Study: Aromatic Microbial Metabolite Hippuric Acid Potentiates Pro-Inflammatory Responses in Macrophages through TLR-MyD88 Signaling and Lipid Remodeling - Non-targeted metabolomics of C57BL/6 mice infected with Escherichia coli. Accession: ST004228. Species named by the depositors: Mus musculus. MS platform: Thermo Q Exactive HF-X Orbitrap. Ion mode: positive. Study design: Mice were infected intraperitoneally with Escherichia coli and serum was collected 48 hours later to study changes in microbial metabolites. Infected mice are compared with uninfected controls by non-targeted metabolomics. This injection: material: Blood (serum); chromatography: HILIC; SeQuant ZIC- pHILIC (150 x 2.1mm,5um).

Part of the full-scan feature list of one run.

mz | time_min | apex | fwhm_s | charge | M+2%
75.0758 | 7.43 | 3.5e6 | 5 | - | -
168.1234 | 7.43 | 3.0e6 | 16 | - | -
711.0708 | 7.43 | 2.3e6 | 19 | - | -
83.0605 | 7.43 | 1.3e6 | 11 | - | -
124.0889 | 7.43 | 7.3e5 | 6 | - | -
122.0732 | 7.43 | 6.4e5 | 5 | - | -
719.0589 | 7.43 | 6.1e5 | 16 | - | -
285.0473 | 7.43 | 3.6e5 | 18 | - | -
707.0766 | 7.43 | 3.3e5 | 19 | - | -
721.0561 | 7.43 | 1.8e5 | 15 | - | -
553.0594 | 7.43 | 1.5e5 | 24 | - | -
444.0571 | 7.43 | 1.4e5 | 27 | - | -
499.0576 | 7.43 | 1.4e5 | 9 | - | -
176.9619 | 7.43 | 1.1e5 | 28 | - | -
122.0869 | 7.45 | 2.0e6 | 10 | 1 | -
212.1199 | 7.45 | 4.0e5 | 56 | - | -
240.1527 | 7.45 | 1.2e5 | 33 | - | -
195.1231 | 7.47 | 3.7e6 | 5 | - | -
61.0399 | 7.47 | 1.9e6 | 9 | - | -
122.0953 | 7.47 | 9.2e5 | 10 | - | -
122.0749 | 7.47 | 5.8e5 | 6 | - | -
197.1176 | 7.47 | 1.3e5 | 8 | - | -
141.1137 | 7.49 | 4.9e6 | 5 | - | -
121.0877 | 7.49 | 1.5e6 | 7 | - | -
163.1113 | 7.49 | 2.9e5 | 12 | - | -
295.9730 | 7.49 | 2.3e5 | 8 | - | -
243.1619 | 7.49 | 2.1e5 | 6 | - | -
198.9537 | 7.49 | 1.9e5 | 48 | - | -
123.0888 | 7.49 | 1.8e5 | 14 | - | -
122.4777 | 7.49 | 1.8e5 | 9 | - | -
74.0724 | 7.49 | 1.6e5 | 15 | - | -
373.9506 | 7.49 | 1.4e5 | 8 | - | -
121.6934 | 7.49 | 1.4e5 | 12 | - | -
371.1018 | 7.49 | 1.1e5 | 41 | - | -
75.0758 | 7.51 | 4.6e6 | 6 | - | -
86.0602 | 7.51 | 2.2e6 | 18 | - | -
53.0231 | 7.51 | 1.6e6 | 39 | - | -
333.1727 | 7.51 | 1.5e6 | 6 | - | -
244.1183 | 7.51 | 5.0e5 | 26 | - | -
168.0693 | 7.51 | 3.5e5 | 106 | - | -
200.0620 | 7.51 | 2.9e5 | 15 | - | -
125.1077 | 7.51 | 2.6e5 | 37 | - | -
193.0952 | 7.51 | 2.4e5 | 43 | - | -
225.1484 | 7.51 | 2.4e5 | 9 | - | -
227.1282 | 7.51 | 1.5e5 | 38 | - | -
278.2483 | 7.51 | 1.4e5 | 19 | - | -
215.1029 | 7.51 | 1.3e5 | 26 | - | -
137.0252 | 7.51 | 1.2e5 | 17 | - | -
97.0763 | 7.51 | 1.0e5 | 41 | - | -
151.0968 | 7.53 | 4.4e6 | 12 | - | -
59.0607 | 7.53 | 2.7e6 | 30 | - | -
226.1078 | 7.53 | 4.3e5 | 43 | - | -
169.0864 | 7.53 | 2.2e5 | 64 | - | -
58.0654 | 7.53 | 2.1e5 | 18 | - | -
157.0863 | 7.53 | 1.9e5 | 12 | - | -
132.0658 | 7.53 | 1.3e5 | 9 | - | -
202.1076 | 7.53 | 1.2e5 | 8 | - | -
90.0552 | 7.53 | 1.1e5 | 25 | - | -
187.1333 | 7.53 | 1.1e5 | 9 | - | -
61.0400 | 7.55 | 2.3e6 | 32 | - | -
122.0879 | 7.55 | 9.0e5 | 8 | - | -
212.1065 | 7.55 | 2.7e5 | 18 | - | -
360.2165 | 7.55 | 2.1e5 | 6 | - | -
192.1233 | 7.55 | 1.2e5 | 36 | - | -
178.1078 | 7.55 | 1.0e5 | 15 | - | -
195.0658 | 7.57 | 1.2e5 | 6 | - | -
172.1726 | 7.58 | 5.2e6 | 3 | - | -
131.1627 | 7.58 | 4.9e5 | 28 | - | -
157.1703 | 7.58 | 1.9e5 | 36 | - | -
177.0914 | 7.58 | 1.7e5 | 120 | - | -
142.1230 | 7.58 | 1.5e5 | 47 | - | -
264.1597 | 7.58 | 1.4e5 | 23 | - | -
195.1232 | 7.60 | 3.5e6 | 8 | - | -
86.0603 | 7.60 | 2.6e6 | 8 | - | -
130.0502 | 7.60 | 2.2e5 | 14 | - | -
245.1501 | 7.60 | 1.9e5 | 20 | - | -
185.1289 | 7.60 | 1.6e5 | 74 | - | -
474.8941 | 7.60 | 1.5e5 | 9 | - | -
92.0709 | 7.60 | 1.4e5 | 15 | - | -
141.1138 | 7.62 | 4.8e6 | 33 | - | -
124.0972 | 7.62 | 3.6e6 | 29 | - | -
400.2447 | 7.62 | 2.3e5 | 44 | - | -
208.1336 | 7.62 | 1.6e5 | 26 | - | -
154.0727 | 7.62 | 1.4e5 | 8 | - | -
200.1650 | 7.62 | 1.2e5 | 37 | - | -
102.0553 | 7.62 | 1.2e5 | 8 | - | -
151.0969 | 7.64 | 4.4e6 | 36 | - | -
445.1655 | 7.64 | 4.0e5 | 20 | - | -
160.0972 | 7.64 | 2.8e5 | 64 | - | -
137.0964 | 7.64 | 2.8e5 | 18 | - | -
216.0668 | 7.64 | 1.4e5 | 11 | - | -
192.0871 | 7.64 | 1.1e5 | 5 | - | -
150.1281 | 7.64 | 1.0e5 | 7 | - | -
224.1285 | 7.66 | 5.0e6 | 37 | 1 | -
190.1078 | 7.66 | 4.3e6 | 25 | - | -
168.1236 | 7.66 | 2.9e6 | 16 | - | -
83.0606 | 7.66 | 9.7e5 | 47 | - | -
214.1022 | 7.66 | 3.0e5 | 75 | - | -
66.1149 | 7.66 | 1.7e5 | 12 | - | -
182.1908 | 7.66 | 1.6e5 | 15 | - | -
104.0458 | 7.66 | 1.5e5 | 16 | - | -
400.8880 | 7.66 | 1.5e5 | 15 | - | -
176.0922 | 7.68 | 4.8e5 | 24 | - | -
148.0972 | 7.68 | 3.7e5 | 67 | - | -
198.1129 | 7.68 | 2.8e5 | 15 | - | -
220.1826 | 7.68 | 2.7e5 | 18 | - | -
125.0599 | 7.68 | 1.4e5 | 23 | - | -
342.2028 | 7.70 | 6.8e5 | 62 | 1 | -
423.1834 | 7.70 | 6.2e5 | 21 | - | -
469.9386 | 7.70 | 2.1e5 | 18 | - | -
111.0668 | 7.72 | 4.5e5 | 21 | - | -
85.0287 | 7.72 | 4.0e5 | 12 | - | -
182.0484 | 7.72 | 1.8e5 | 9 | - | -
197.1179 | 7.72 | 1.6e5 | 9 | - | -
227.2010 | 7.72 | 1.3e5 | 15 | - | -
113.0712 | 7.72 | 1.2e5 | 16 | - | -
195.1232 | 7.73 | 3.4e6 | 9 | - | -
174.1770 | 7.73 | 4.7e5 | 9 | - | -
147.0808 | 7.73 | 2.3e5 | 98 | - | -
212.1079 | 7.73 | 2.1e5 | 12 | - | -
204.1599 | 7.73 | 1.5e5 | 14 | - | -
64.1029 | 7.75 | 5.9e5 | 11 | - | -
106.0751 | 7.75 | 4.1e5 | 67 | - | -
68.1295 | 7.75 | 2.8e5 | 10 | - | -
69.1374 | 7.75 | 2.5e5 | 10 | - | -
262.1442 | 7.75 | 2.1e5 | 19 | - | -
105.0702 | 7.75 | 1.8e5 | 40 | - | -
390.9649 | 7.75 | 1.8e5 | 27 | - | -
104.0650 | 7.75 | 1.5e5 | 45 | - | -
180.1024 | 7.75 | 1.5e5 | 54 | - | -
172.1666 | 7.77 | 2.6e6 | 12 | 1 | -
111.1481 | 7.77 | 1.8e6 | 14 | - | -
103.0393 | 7.77 | 1.3e6 | 14 | - | -
171.8222 | 7.77 | 7.4e5 | 9 | - | -
170.5202 | 7.77 | 6.7e5 | 9 | - | -
104.0793 | 7.77 | 2.7e5 | 19 | - | -
58.0653 | 7.77 | 2.2e5 | 33 | - | -
135.0808 | 7.77 | 2.2e5 | 8 | - | -
168.1389 | 7.77 | 1.9e5 | 30 | - | -
145.0976 | 7.77 | 1.6e5 | 19 | - | -
416.0287 | 7.77 | 1.4e5 | 21 | - | -
171.1748 | 7.79 | 3.3e6 | 11 | - | -
171.1508 | 7.79 | 2.3e6 | 14 | - | -
66.1154 | 7.79 | 3.5e5 | 10 | - | -
246.1340 | 7.79 | 2.5e5 | 28 | - | -
158.1181 | 7.79 | 2.3e5 | 24 | - | -
68.1288 | 7.79 | 1.9e5 | 11 | - | -
164.1369 | 7.79 | 1.5e5 | 8 | - | -
146.1179 | 7.79 | 1.4e5 | 79 | - | -
194.1180 | 7.81 | 2.2e6 | 152 | - | -
171.1880 | 7.81 | 1.8e6 | 5 | - | -
222.1128 | 7.81 | 5.9e5 | 96 | - | -
213.0926 | 7.81 | 5.9e5 | 147 | - | -
64.1022 | 7.81 | 2.1e5 | 17 | - | -
277.1995 | 7.81 | 2.1e5 | 16 | - | -
87.0637 | 7.81 | 1.7e5 | 54 | - | -
103.0869 | 7.83 | 3.0e5 | 147 | - | -
126.0665 | 7.83 | 2.2e5 | 26 | - | -
125.0713 | 7.83 | 2.1e5 | 10 | - | -
209.1542 | 7.83 | 2.0e5 | 7 | - | -
69.0701 | 7.83 | 1.8e5 | 6 | - | -
132.0658 | 7.83 | 1.8e5 | 44 | - | -
191.1054 | 7.85 | 3.7e6 | 6 | - | -
315.1588 | 7.85 | 1.2e6 | 66 | 1 | -
212.0899 | 7.85 | 1.2e6 | 14 | - | -
200.2014 | 7.85 | 2.0e5 | 42 | - | -
256.1913 | 7.85 | 1.6e5 | 12 | - | -
108.0446 | 7.85 | 1.6e5 | 20 | - | -
102.0553 | 7.85 | 1.4e5 | 7 | - | -
211.2000 | 7.85 | 1.4e5 | 8 | - | -
244.1913 | 7.85 | 1.3e5 | 17 | - | -
168.1235 | 7.87 | 3.0e6 | 14 | - | -
53.0233 | 7.87 | 1.6e6 | 59 | - | -
104.0691 | 7.87 | 6.3e5 | 8 | - | -
192.1034 | 7.87 | 5.0e5 | 8 | - | -
192.1135 | 7.87 | 4.2e5 | 10 | - | -
128.0709 | 7.87 | 1.8e5 | 25 | - | -
59.0607 | 7.89 | 3.0e6 | 15 | - | -
127.0763 | 7.89 | 2.0e6 | 12 | - | -
403.1967 | 7.89 | 5.6e5 | 12 | - | -
295.1721 | 7.89 | 2.6e5 | 11 | - | -
430.2407 | 7.89 | 2.4e5 | 15 | - | -
142.1230 | 7.89 | 1.7e5 | 24 | - | -
124.0872 | 7.89 | 1.4e5 | 17 | - | -
53.2743 | 7.89 | 1.4e5 | 55 | - | -
130.0679 | 7.90 | 4.5e6 | 10 | - | -
101.0696 | 7.90 | 8.0e5 | 12 | - | -
144.0966 | 7.90 | 6.4e5 | 11 | - | -
194.1131 | 7.90 | 3.9e5 | 12 | - | -
125.0600 | 7.90 | 1.5e5 | 55 | - | -
210.1129 | 7.90 | 1.2e5 | 120 | - | -
137.1328 | 7.90 | 1.1e5 | 10 | - | -
191.1055 | 7.92 | 4.6e6 | 7 | - | -
98.0780 | 7.92 | 1.1e6 | 12 | - | -
383.2100 | 7.92 | 3.8e5 | 9 | - | -
344.2283 | 7.92 | 2.0e5 | 59 | - | -
126.0730 | 7.92 | 1.9e5 | 6 | - | -
129.0655 | 7.92 | 1.8e5 | 36 | - | -
233.1353 | 7.92 | 1.8e5 | 12 | - | -
339.3456 | 7.92 | 1.5e5 | 42 | - | -
